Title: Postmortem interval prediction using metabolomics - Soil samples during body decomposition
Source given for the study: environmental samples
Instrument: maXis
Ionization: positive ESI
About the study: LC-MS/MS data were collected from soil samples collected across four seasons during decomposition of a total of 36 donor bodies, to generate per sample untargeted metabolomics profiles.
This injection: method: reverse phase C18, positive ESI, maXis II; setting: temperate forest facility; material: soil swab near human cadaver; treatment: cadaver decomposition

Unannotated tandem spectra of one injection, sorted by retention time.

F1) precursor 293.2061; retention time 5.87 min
• 105.053 / 8
• 121.102 / 6
• 123.045 / 7
• 189.102 / 7
• 191.144 / 7
• 198.139 / 10
• 228.128 / 5
• 247.206 / 10
• 271.039 / 5
• 275.195 / 14
• 277.217 / 13
• 291.171 / 9
• 293.207 / 100

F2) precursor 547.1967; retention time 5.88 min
• 89.058 / 5
• 201.132 / 5
• 215.136 / 6
• 233.078 / 19
• 234.113 / 6
• 255.231 / 8
• 282.237 / 6
• 337.100 / 100
• 337.173 / 5
• 337.238 / 6
• 338.029 / 6
• 338.098 / 15
• 372.121 / 5
• 383.138 / 5
• 510.582 / 5
• 527.154 / 6
• 545.322 / 18
• 547.195 / 9

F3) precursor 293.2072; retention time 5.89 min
• 123.100 / 6
• 135.078 / 5
• 141.118 / 4
• 147.119 / 6
• 162.934 / 4
• 165.077 / 2
• 207.124 / 2
• 229.105 / 5
• 231.209 / 5
• 238.103 / 6
• 247.212 / 5
• 248.209 / 3
• 275.212 / 3
• 293.204 / 100

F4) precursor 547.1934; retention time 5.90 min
• 119.087 / 9
• 126.031 / 14
• 149.103 / 11
• 153.103 / 11
• 217.073 / 10
• 233.080 / 20
• 265.144 / 10
• 279.049 / 10
• 293.211 / 10
• 337.029 / 15
• 337.105 / 100
• 338.101 / 36
• 491.249 / 10
• 508.377 / 11
• 527.237 / 10
• 545.277 / 14
• 545.311 / 18
• 545.378 / 12

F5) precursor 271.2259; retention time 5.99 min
• 99.061 / 70
• 105.070 / 62
• 111.108 / 45
• 113.094 / 93
• 151.152 / 100
• 215.021 / 59
• 217.180 / 95
• 218.194 / 50
• 228.070 / 77
• 235.195 / 97
• 235.937 / 23
• 253.222 / 49

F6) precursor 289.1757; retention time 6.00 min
• 147.087 / 9
• 166.094 / 14
• 178.124 / 9
• 179.119 / 12
• 233.226 / 6
• 250.113 / 8
• 250.979 / 12
• 259.244 / 12
• 274.795 / 4
• 285.133 / 13
• 287.228 / 12
• 289.174 / 100

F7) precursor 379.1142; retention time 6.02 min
• 105.035 / 14
• 111.039 / 12
• 143.111 / 11
• 163.033 / 28
• 163.071 / 100
• 164.081 / 22
• 171.117 / 12
• 213.048 / 10
• 252.166 / 14
• 267.152 / 9
• 311.191 / 17
• 319.201 / 10
• 343.225 / 10
• 363.234 / 9
• 376.251 / 9
• 377.216 / 19
• 377.268 / 20
• 377.320 / 17

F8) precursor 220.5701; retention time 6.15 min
• 105.033 / 100
• 106.035 / 21
• 121.106 / 11
• 160.984 / 21
• 163.072 / 93
• 164.065 / 17
• 169.039 / 15
• 177.013 / 25
• 189.049 / 18
• 197.011 / 9
• 203.185 / 16
• 215.005 / 12
• 215.027 / 40

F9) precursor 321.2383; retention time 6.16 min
• 119.062 / 6
• 151.099 / 7
• 155.079 / 9
• 167.151 / 7
• 179.099 / 9
• 215.174 / 5
• 219.261 / 6
• 263.205 / 5
• 263.236 / 12
• 301.110 / 8
• 301.257 / 7
• 302.205 / 5
• 303.141 / 9
• 304.139 / 8
• 305.134 / 9
• 305.261 / 6
• 319.193 / 5
• 321.235 / 100

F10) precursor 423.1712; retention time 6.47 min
• 89.060 / 14
• 99.114 / 16
• 127.140 / 17
• 133.088 / 27
• 179.106 / 14
• 180.991 / 16
• 195.121 / 12
• 218.103 / 14
• 222.156 / 13
• 230.094 / 12
• 239.148 / 59
• 293.169 / 14
• 301.135 / 63
• 335.178 / 17
• 338.805 / 13
• 371.205 / 13
• 421.273 / 25
• 421.357 / 100

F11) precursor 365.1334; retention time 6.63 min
• 113.134 / 27
• 123.071 / 26
• 133.086 / 59
• 135.102 / 13
• 177.116 / 100
• 183.214 / 13
• 195.118 / 11
• 221.138 / 13
• 241.179 / 11
• 257.253 / 11
• 264.189 / 14
• 307.186 / 18
• 327.199 / 7
• 362.154 / 11
• 363.175 / 17
• 363.245 / 13
• 363.291 / 59
• 363.316 / 40

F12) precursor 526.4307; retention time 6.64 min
• 89.061 / 7
• 117.093 / 4
• 133.086 / 15
• 177.112 / 5
• 183.215 / 3
• 227.124 / 5
• 271.245 / 4
• 295.230 / 3
• 315.283 / 6
• 327.178 / 8
• 327.202 / 5
• 465.369 / 4
• 507.371 / 5
• 509.274 / 3
• 509.397 / 54
• 510.400 / 16
• 511.410 / 5
• 526.424 / 100

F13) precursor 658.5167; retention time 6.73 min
• 87.048 / 12
• 133.089 / 9
• 153.060 / 7
• 159.030 / 7
• 177.091 / 11
• 177.112 / 8
• 318.207 / 7
• 355.258 / 19
• 364.915 / 7
• 371.194 / 7
• 445.194 / 8
• 445.234 / 43
• 459.288 / 7
• 641.423 / 15
• 642.458 / 9
• 655.437 / 8
• 656.463 / 13
• 658.509 / 100

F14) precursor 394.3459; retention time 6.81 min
• 95.084 / 12
• 133.083 / 8
• 151.095 / 6
• 159.112 / 11
• 161.130 / 7
• 177.156 / 7
• 195.086 / 11
• 195.119 / 24
• 210.085 / 8
• 319.253 / 6
• 333.310 / 8
• 334.297 / 11
• 376.264 / 7
• 377.328 / 100
• 378.287 / 7
• 378.333 / 32
• 379.330 / 9
• 394.347 / 9

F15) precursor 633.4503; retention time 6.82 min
• 165.088 / 2
• 175.102 / 2
• 200.141 / 3
• 207.086 / 3
• 307.217 / 2
• 311.132 / 2
• 319.101 / 2
• 337.101 / 10
• 347.252 / 2
• 355.282 / 2
• 451.340 / 3
• 537.384 / 2
• 538.366 / 2
• 575.391 / 3
• 591.378 / 2
• 631.278 / 2
• 631.435 / 8
• 633.450 / 100

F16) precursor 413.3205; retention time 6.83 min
• 120.087 / 3
• 133.104 / 2
• 160.094 / 2
• 161.133 / 2
• 173.132 / 3
• 217.159 / 2
• 299.266 / 3
• 334.998 / 2
• 354.349 / 3
• 393.292 / 3
• 395.328 / 2
• 395.353 / 4
• 411.161 / 2
• 411.246 / 2
• 411.295 / 3
• 411.330 / 3
• 411.366 / 3
• 413.320 / 100

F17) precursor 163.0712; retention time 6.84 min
• 105.034 / 35
• 163.075 / 100

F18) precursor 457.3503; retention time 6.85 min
• 170.106 / 2
• 191.101 / 2
• 207.176 / 5
• 208.173 / 2
• 215.146 / 4
• 229.154 / 6
• 233.113 / 2
• 233.156 / 8
• 239.093 / 2
• 247.151 / 3
• 248.182 / 2
• 423.306 / 2
• 437.328 / 4
• 438.325 / 2
• 438.361 / 3
• 439.365 / 3
• 455.351 / 20
• 457.345 / 100

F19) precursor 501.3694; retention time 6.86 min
• 85.068 / 3
• 87.048 / 2
• 97.101 / 2
• 111.083 / 2
• 117.092 / 4
• 133.081 / 2
• 137.127 / 2
• 187.146 / 2
• 221.134 / 2
• 233.158 / 2
• 249.177 / 2
• 256.059 / 2
• 262.189 / 2
• 359.248 / 3
• 377.253 / 2
• 499.082 / 2
• 499.349 / 3
• 501.371 / 100

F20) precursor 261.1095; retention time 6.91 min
• 109.073 / 87
• 193.846 / 75
• 217.134 / 100

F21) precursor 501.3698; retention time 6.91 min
• 105.069 / 2
• 143.068 / 2
• 178.055 / 2
• 183.117 / 2
• 211.136 / 2
• 221.141 / 2
• 267.126 / 2
• 281.099 / 2
• 291.115 / 2
• 383.218 / 2
• 443.327 / 3
• 460.294 / 2
• 466.339 / 2
• 481.193 / 2
• 498.244 / 2
• 499.257 / 4
• 499.353 / 6
• 501.374 / 100

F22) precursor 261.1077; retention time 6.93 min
• 235.077 / 11
• 261.108 / 100

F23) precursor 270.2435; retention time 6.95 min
• 95.086 / 4
• 97.101 / 4
• 104.084 / 5
• 124.108 / 4
• 125.098 / 5
• 149.117 / 4
• 163.158 / 6
• 167.145 / 4
• 193.183 / 5
• 211.200 / 37
• 212.210 / 10
• 229.159 / 5
• 229.215 / 100
• 230.183 / 5
• 230.217 / 11
• 247.223 / 39
• 248.218 / 5
• 248.228 / 6

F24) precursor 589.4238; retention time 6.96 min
• 111.114 / 2
• 177.106 / 3
• 231.119 / 3
• 259.202 / 3
• 261.106 / 3
• 337.085 / 3
• 337.126 / 3
• 351.318 / 3
• 376.213 / 3
• 395.311 / 3
• 411.364 / 4
• 413.306 / 2
• 475.290 / 3
• 539.239 / 2
• 587.341 / 5
• 587.392 / 5
• 587.438 / 4
• 589.425 / 100

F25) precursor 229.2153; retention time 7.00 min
• 89.059 / 67
• 95.074 / 49
• 101.054 / 87
• 103.076 / 74
• 105.037 / 79
• 109.106 / 96
• 131.105 / 74
• 145.127 / 99
• 148.047 / 54
• 162.123 / 35
• 173.157 / 64
• 180.969 / 64
• 191.193 / 100
• 221.836 / 25

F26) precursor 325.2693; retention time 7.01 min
• 99.078 / 90
• 165.128 / 69
• 173.103 / 44
• 184.203 / 97
• 186.202 / 56
• 191.017 / 28
• 191.131 / 49
• 201.155 / 60
• 207.120 / 57
• 207.222 / 58
• 212.141 / 67
• 239.140 / 46
• 246.194 / 97
• 307.272 / 100
• 323.236 / 50

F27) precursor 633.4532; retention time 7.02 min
• 107.072 / 2
• 162.083 / 2
• 179.100 / 2
• 261.092 / 3
• 291.184 / 2
• 337.104 / 7
• 463.160 / 2
• 490.324 / 2
• 508.178 / 2
• 535.376 / 2
• 619.424 / 2
• 630.180 / 4
• 630.236 / 9
• 630.398 / 2
• 631.241 / 7
• 631.346 / 2
• 631.417 / 4
• 633.455 / 100

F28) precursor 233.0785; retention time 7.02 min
• 232.892 / 3
• 233.047 / 26
• 233.079 / 100
• 233.217 / 2
• 233.260 / 2
• 233.286 / 1

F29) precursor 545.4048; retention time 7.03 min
• 81.028 / 1
• 109.100 / 1
• 143.112 / 2
• 151.120 / 1
• 233.079 / 2
• 267.208 / 2
• 312.268 / 1
• 337.102 / 14
• 338.086 / 3
• 338.105 / 2
• 357.153 / 2
• 441.281 / 1
• 507.384 / 1
• 509.309 / 1
• 543.036 / 1
• 543.303 / 1
• 543.399 / 2
• 545.401 / 100

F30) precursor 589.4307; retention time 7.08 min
• 157.094 / 7
• 175.071 / 4
• 290.198 / 5
• 295.238 / 4
• 337.076 / 6
• 337.101 / 6
• 341.114 / 4
• 365.106 / 4
• 393.217 / 5
• 393.356 / 5
• 397.330 / 5
• 411.316 / 5
• 411.366 / 12
• 441.245 / 6
• 532.460 / 4
• 554.457 / 4
• 587.378 / 4
• 589.426 / 100
